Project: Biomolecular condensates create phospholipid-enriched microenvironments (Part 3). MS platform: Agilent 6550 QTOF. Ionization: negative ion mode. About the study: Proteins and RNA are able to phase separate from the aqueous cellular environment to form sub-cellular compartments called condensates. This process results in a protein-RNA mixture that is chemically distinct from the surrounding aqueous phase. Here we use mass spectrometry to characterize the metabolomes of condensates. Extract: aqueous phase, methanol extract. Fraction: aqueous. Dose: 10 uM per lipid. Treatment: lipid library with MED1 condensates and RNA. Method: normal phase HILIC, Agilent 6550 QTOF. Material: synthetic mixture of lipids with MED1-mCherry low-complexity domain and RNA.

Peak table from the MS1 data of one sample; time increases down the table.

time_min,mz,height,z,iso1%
1.55,306.173,3.8e4,-,-
1.55,402.277,3.2e4,-,-
1.55,283.011,1.6e4,-,-
1.55,343.006,1.6e4,-,-
1.55,273.131,1.5e4,-,-
1.55,583.305,1.4e4,-,-
1.55,300.011,1.4e4,-,-
1.55,365.015,1.2e4,-,-
1.55,591.245,1.2e4,-,-
1.55,365.206,1.1e4,-,-
1.55,516.028,9.0e3,-,-
1.57,447.306,3.3e4,-,-
1.57,404.067,3.0e4,-,-
1.57,132.900,3.0e4,-,-
1.57,32.979,2.2e4,-,-
1.57,433.326,2.2e4,-,-
1.57,556.287,2.0e4,-,-
1.57,383.021,1.8e4,-,-
1.57,359.006,1.6e4,-,-
1.57,385.021,1.3e4,-,-
1.57,505.017,1.2e4,-,-
1.57,431.020,1.1e4,-,-
1.57,437.015,1.0e4,-,-
1.57,350.007,1.0e4,-,-
1.57,709.299,9.7e3,-,-
1.57,156.866,9.5e3,-,-
1.57,605.036,9.3e3,-,-
1.57,503.017,9.2e3,-,-
1.57,581.026,9.2e3,-,-
1.57,337.016,9.1e3,-,-
1.59,214.970,2.9e4,-,-
1.59,308.187,2.6e4,-,-
1.59,913.210,2.6e4,1,40
1.59,322.971,2.4e4,-,-
1.59,171.066,2.2e4,-,-
1.59,167.035,1.9e4,-,-
1.59,637.080,1.9e4,-,-
1.59,427.005,1.8e4,-,-
1.59,213.077,1.8e4,-,-
1.59,455.016,1.5e4,-,-
1.59,633.292,1.5e4,-,-
1.59,436.280,1.5e4,-,-
1.59,283.047,1.5e4,-,-
1.59,253.036,1.3e4,-,-
1.59,255.087,1.2e4,-,-
1.59,136.997,1.2e4,-,-
1.59,573.021,1.1e4,-,-
1.59,302.014,1.0e4,-,-
1.59,674.036,1.0e4,-,-
1.59,358.028,1.0e4,-,-
1.59,507.020,9.6e3,-,-
1.60,389.049,3.6e4,-,-
1.60,313.058,3.6e4,-,-
1.60,955.972,2.5e4,-,-
1.60,422.294,2.5e4,-,-
1.60,137.892,2.4e4,-,-
1.60,351.042,2.3e4,-,-
1.60,135.972,1.9e4,-,-
1.60,372.931,1.8e4,-,-
1.60,307.022,1.7e4,-,-
1.60,239.059,1.6e4,-,-
1.60,636.073,1.6e4,-,-
1.60,639.079,1.5e4,-,-
1.60,96.960,1.4e4,-,-
1.60,219.103,1.4e4,-,-
1.60,349.014,1.3e4,-,-
1.60,357.008,1.3e4,-,-
1.60,429.016,1.3e4,-,-
1.60,237.149,1.3e4,-,-
1.60,226.004,1.3e4,-,-
1.60,319.013,1.3e4,-,-
1.60,409.008,1.2e4,-,-
1.60,234.158,1.2e4,-,-
1.60,454.022,1.2e4,-,-
1.60,329.233,1.1e4,-,-
1.60,449.322,1.1e4,-,-
1.60,115.921,1.1e4,-,-
1.60,419.018,1.1e4,-,-
1.60,421.023,1.0e4,-,-
1.60,527.024,9.7e3,-,-
1.62,249.977,3.6e4,-,-
1.62,370.935,3.5e4,-,-
1.62,225.007,3.1e4,-,-
1.62,116.929,2.7e4,-,-
1.62,328.169,2.4e4,-,-
1.62,469.035,2.3e4,-,-
1.62,316.041,2.3e4,-,-
1.62,689.004,2.2e4,-,-
1.62,268.998,2.2e4,-,-
1.62,218.964,2.1e4,-,-
1.62,269.032,2.0e4,-,-
1.62,389.178,1.9e4,-,-
1.62,355.003,1.9e4,-,-
1.62,225.043,1.7e4,-,-
1.62,381.015,1.4e4,-,-
1.62,393.022,1.3e4,-,-
1.62,253.075,1.3e4,-,-
1.62,330.164,1.3e4,-,-
1.62,259.011,1.3e4,-,-
1.62,171.102,1.2e4,-,-
1.62,457.021,1.0e4,-,-
1.62,331.023,1.0e4,-,-
1.62,467.021,1.0e4,-,-
1.62,453.016,9.9e3,-,-
1.62,435.081,9.8e3,-,-
1.64,190.015,3.5e4,-,-
1.64,418.072,3.2e4,-,-
1.64,255.017,2.2e4,-,-
1.64,431.221,2.2e4,-,-
1.64,241.003,2.0e4,-,-
1.64,239.021,2.0e4,-,-
1.64,165.020,1.7e4,-,-
1.64,691.397,1.5e4,-,-
1.64,635.050,1.4e4,-,-
1.64,346.158,1.4e4,-,-
1.64,330.028,1.4e4,-,-
1.64,298.033,1.3e4,-,-
1.64,197.008,1.2e4,-,-
1.64,236.130,1.2e4,-,-
1.64,333.025,1.2e4,-,-
1.64,327.254,1.2e4,-,-
1.64,227.022,1.2e4,-,-
1.64,248.022,1.1e4,-,-
1.64,395.015,9.5e3,-,-
1.65,290.012,2.7e4,-,-
1.65,282.038,2.1e4,-,-
1.65,309.009,1.9e4,-,-
1.65,268.017,1.9e4,-,-
1.65,340.044,1.7e4,-,-
1.65,281.026,1.3e4,-,-
1.65,305.012,1.3e4,-,-
1.67,317.026,2.6e4,-,-
1.67,626.035,2.6e4,-,-
1.67,512.039,2.6e4,-,-
1.67,555.024,1.8e4,-,-
1.74,235.954,3.7e4,-,-
1.77,215.067,2.5e4,-,-
1.78,311.912,3.6e4,-,-
1.80,305.099,3.6e4,-,-
1.82,276.932,3.5e4,-,-
1.82,329.923,3.1e4,-,-
1.88,121.030,3.8e4,-,-
1.88,393.990,3.7e4,-,-
1.88,333.037,3.2e4,-,-
1.88,568.091,3.0e4,-,-
1.88,580.091,2.9e4,-,-
1.88,207.009,2.8e4,-,-
1.88,756.057,2.1e4,-,-
1.90,312.172,2.5e4,-,-
1.90,326.187,2.1e4,-,-
1.90,255.026,2.1e4,-,-
1.92,389.050,3.8e4,-,-
1.92,605.154,3.8e4,-,-
1.92,250.075,3.1e4,-,-
1.92,621.120,2.8e4,-,-
1.92,913.210,2.3e4,-,-
1.93,334.050,3.2e4,-,-
1.93,198.995,2.5e4,-,-
1.93,171.066,1.9e4,-,-
1.95,649.069,2.7e4,-,-
1.95,155.002,2.4e4,-,-
1.95,273.129,2.1e4,-,-
1.95,294.178,2.1e4,-,-
1.95,241.005,1.8e4,-,-
1.95,636.077,1.7e4,-,-
1.95,447.036,1.7e4,-,-
1.97,225.008,3.2e4,-,-
1.97,234.989,3.0e4,-,-
1.97,239.129,2.2e4,-,-
1.97,168.965,2.1e4,-,-
1.97,708.086,2.1e4,-,-
1.97,190.999,1.9e4,-,-
1.97,269.014,1.8e4,-,-
1.98,268.018,3.4e4,-,-
1.98,223.025,3.2e4,-,-
1.98,435.076,2.8e4,-,-
1.98,445.064,2.8e4,-,-
1.98,167.003,2.6e4,-,-
1.98,235.006,2.3e4,-,-
1.98,162.983,2.3e4,-,-
1.98,227.023,2.2e4,-,-
1.98,616.060,1.9e4,-,-
2.00,282.040,3.5e4,-,-
2.00,340.045,3.4e4,-,-
2.00,249.978,2.8e4,-,-
2.00,295.038,2.6e4,-,-
2.00,207.139,2.5e4,-,-
2.00,508.053,2.1e4,-,-
2.02,313.238,2.7e4,-,-
2.02,266.031,2.6e4,-,-
2.02,218.964,2.2e4,-,-
2.02,239.021,2.1e4,-,-
2.03,236.129,3.7e4,-,-
2.03,329.156,3.2e4,-,-
2.03,245.103,2.0e4,-,-
2.03,298.062,1.9e4,-,-
2.03,281.035,1.9e4,-,-
2.03,371.163,1.9e4,-,-
2.05,391.009,3.6e4,-,-
2.05,182.022,2.3e4,-,-
2.05,261.016,2.0e4,-,-
2.07,347.006,2.8e4,-,-
2.07,272.106,2.7e4,-,-
2.08,212.930,3.9e4,-,-
2.08,235.954,2.0e4,-,-
2.10,253.145,3.5e4,-,-
2.10,328.169,3.4e4,-,-
2.10,222.950,2.5e4,-,-
2.10,144.992,2.1e4,-,-
2.12,316.043,2.7e4,-,-
2.12,327.254,2.6e4,-,-
2.12,346.160,2.4e4,-,-
2.13,279.038,2.6e4,-,-
2.15,276.932,3.0e4,-,-
2.15,289.263,2.7e4,-,-
2.15,341.270,2.3e4,-,-
2.17,329.923,3.3e4,-,-
2.17,340.004,2.1e4,-,-
2.17,281.033,2.0e4,-,-
2.18,252.943,2.5e4,-,-
2.18,692.401,2.5e4,-,-
2.23,218.942,2.4e4,-,-
2.25,289.267,2.4e4,-,-
2.25,807.545,2.3e4,-,-
2.27,440.873,2.0e4,-,-
2.28,955.972,2.8e4,-,-
2.31,178.842,3.2e4,-,-
2.31,176.843,2.4e4,-,-
2.33,87.973,2.5e4,-,-
2.36,233.078,1.8e4,-,-
2.38,140.977,3.6e4,-,-
2.38,142.974,3.5e4,-,-
2.38,195.977,2.3e4,-,-
2.38,89.970,1.6e4,-,-
2.41,353.215,2.7e4,-,-
2.41,215.066,2.2e4,-,-
2.43,170.992,2.3e4,-,-
2.43,285.207,1.5e4,-,-
2.45,212.033,3.4e4,-,-
2.45,693.397,2.4e4,-,-
2.45,261.135,1.7e4,-,-
2.45,100.004,1.6e4,-,-
2.46,809.561,3.8e4,1,61
2.46,351.045,2.9e4,-,-
2.46,272.106,1.8e4,-,-
2.46,369.059,1.7e4,-,-
2.46,433.218,1.7e4,-,-
2.46,391.010,1.5e4,-,-
2.48,230.044,2.9e4,-,-
2.48,214.145,1.9e4,-,-
2.48,333.035,1.5e4,-,-
2.48,369.009,1.5e4,-,-
2.50,248.129,3.9e4,-,-
2.51,184.038,3.0e4,-,-
2.53,194.032,3.7e4,-,-
2.53,230.011,1.9e4,-,-
2.55,747.062,2.7e4,-,-
2.55,155.866,1.2e4,-,-
2.56,127.017,3.7e4,-,-
2.56,458.015,1.5e4,-,-
2.58,605.069,3.0e4,-,-
2.58,607.066,1.9e4,-,-
2.60,416.027,3.0e4,-,-
2.60,273.160,2.9e4,-,-
2.60,534.003,2.9e4,-,-
2.60,222.957,2.8e4,-,-
2.60,536.005,2.1e4,-,-
2.60,548.019,1.9e4,-,-
2.61,952.107,3.9e4,1,40
2.61,483.051,1.9e4,-,-
2.61,360.042,1.8e4,-,-
2.61,603.057,1.4e4,-,-
2.61,393.275,1.2e4,-,-
2.63,207.139,1.2e4,-,-
2.63,759.063,1.1e4,-,-
2.63,626.037,9.4e3,-,-
2.65,82.962,3.6e4,-,-
2.65,550.029,3.5e4,1,30
2.65,472.028,1.6e4,-,-
2.65,437.042,1.4e4,-,-
2.65,204.048,1.2e4,-,-
2.65,494.539,1.1e4,-,-
2.65,200.024,8.6e3,-,-
2.66,555.080,1.9e4,-,-
2.66,493.539,1.0e4,-,-
2.66,580.056,8.8e3,-,-
2.66,495.034,8.0e3,-,-
2.68,581.054,2.1e4,-,-
2.68,220.006,1.5e4,-,-
2.68,599.053,1.3e4,-,-
2.69,802.091,3.1e4,1,31
2.69,1161.144,2.0e4,-,-
2.69,1159.147,1.9e4,-,-
2.69,94.925,1.5e4,-,-
2.69,957.971,1.1e4,-,-
2.69,674.055,7.6e3,-,-
2.69,132.923,7.5e3,-,-
2.69,237.147,7.1e3,-,-
2.71,218.009,3.1e4,-,-
2.71,598.056,2.2e4,2,44
2.71,154.019,1.7e4,-,-
2.71,950.092,1.3e4,-,-
2.71,351.206,9.2e3,-,-
2.71,370.009,9.1e3,-,-
2.71,597.560,8.2e3,-,-
2.73,230.993,1.1e4,-,-
2.75,269.131,1.1e4,-,-
2.75,621.062,8.9e3,-,-
2.75,609.150,6.5e3,-,-
2.76,519.148,3.4e4,1,31
2.76,182.982,2.8e4,-,-
2.76,120.046,1.9e4,-,-
2.76,75.009,1.9e4,-,-
2.76,297.149,1.4e4,-,-
2.76,204.051,1.3e4,-,-
2.76,652.342,8.3e3,-,-
2.78,92.928,2.3e4,-,-
2.81,72.943,3.0e4,-,-
2.81,167.001,1.6e4,-,-
2.83,569.236,3.8e4,-,-
2.83,449.147,2.7e4,-,-
2.83,223.028,2.7e4,-,-
2.83,226.039,2.4e4,-,-
2.83,353.208,2.1e4,-,-
2.83,238.039,1.6e4,-,-
2.84,94.981,3.7e4,-,-
2.84,485.082,3.0e4,-,-
2.84,527.189,2.5e4,-,-
2.86,739.224,2.6e4,-,-
2.86,863.255,2.6e4,-,-
2.86,166.985,2.4e4,-,-
2.86,305.099,2.4e4,-,-
2.86,230.026,2.1e4,-,-
2.86,341.008,2.1e4,-,-
2.88,290.100,3.7e4,-,-
2.89,255.088,3.8e4,-,-
2.89,96.960,3.7e4,-,-
2.89,285.002,3.6e4,-,-
2.89,202.999,3.2e4,-,-
2.91,154.869,2.8e4,-,-
2.94,347.004,2.7e4,-,-
2.94,223.022,2.3e4,-,-
2.94,445.060,2.3e4,-,-
2.96,347.005,2.7e4,-,-
2.98,190.016,3.1e4,-,-
2.99,282.036,2.1e4,-,-
2.99,617.274,2.0e4,-,-
3.01,207.139,3.8e4,-,-
3.01,132.954,3.4e4,-,-
3.01,603.258,2.2e4,-,-
3.01,237.149,2.2e4,-,-
3.04,137.035,2.6e4,-,-
3.06,649.070,2.5e4,-,-
3.06,234.158,2.0e4,-,-
3.08,239.129,3.8e4,-,-
3.16,483.040,3.4e4,-,-
3.16,636.083,2.9e4,-,-
3.16,341.006,1.9e4,-,-
3.17,639.091,3.8e4,-,-
3.17,234.992,3.7e4,-,-
3.17,637.088,3.1e4,-,-
3.21,249.978,3.3e4,-,-
3.22,118.993,2.8e4,-,-
3.26,191.001,2.2e4,-,-
3.26,244.989,2.1e4,-,-
3.31,607.132,2.6e4,-,-
3.31,209.011,2.6e4,-,-
3.34,100.004,3.7e4,-,-
3.41,168.988,3.2e4,-,-
3.41,468.992,2.5e4,-,-
3.41,88.988,2.1e4,-,-
3.42,317.025,3.4e4,-,-
3.44,195.906,3.8e4,-,-
3.44,325.175,2.8e4,-,-
3.44,284.267,2.1e4,-,-
3.46,194.991,3.4e4,-,-
3.56,332.676,2.5e4,-,-
3.60,164.011,2.4e4,-,-
3.77,637.087,2.2e4,-,-
3.82,220.990,2.4e4,-,-
3.94,325.178,2.6e4,-,-
4.10,164.012,2.5e4,-,-
4.23,114.934,3.6e4,-,-
4.27,199.037,2.6e4,-,-
4.35,130.993,2.6e4,-,-
4.43,290.099,2.4e4,-,-
4.65,72.993,3.7e4,-,-
4.65,130.993,2.5e4,-,-
4.75,708.087,3.1e4,-,-
4.83,351.220,3.7e4,-,-
4.84,187.073,2.8e4,-,-
4.91,508.053,2.9e4,-,-
4.98,293.176,3.2e4,-,-
4.99,130.993,2.3e4,-,-
5.13,249.978,2.5e4,-,-
5.26,138.985,3.5e4,-,-
5.28,167.002,3.8e4,-,-
5.28,352.215,2.9e4,-,-
5.34,138.971,3.0e4,-,-
5.39,223.134,2.6e4,-,-
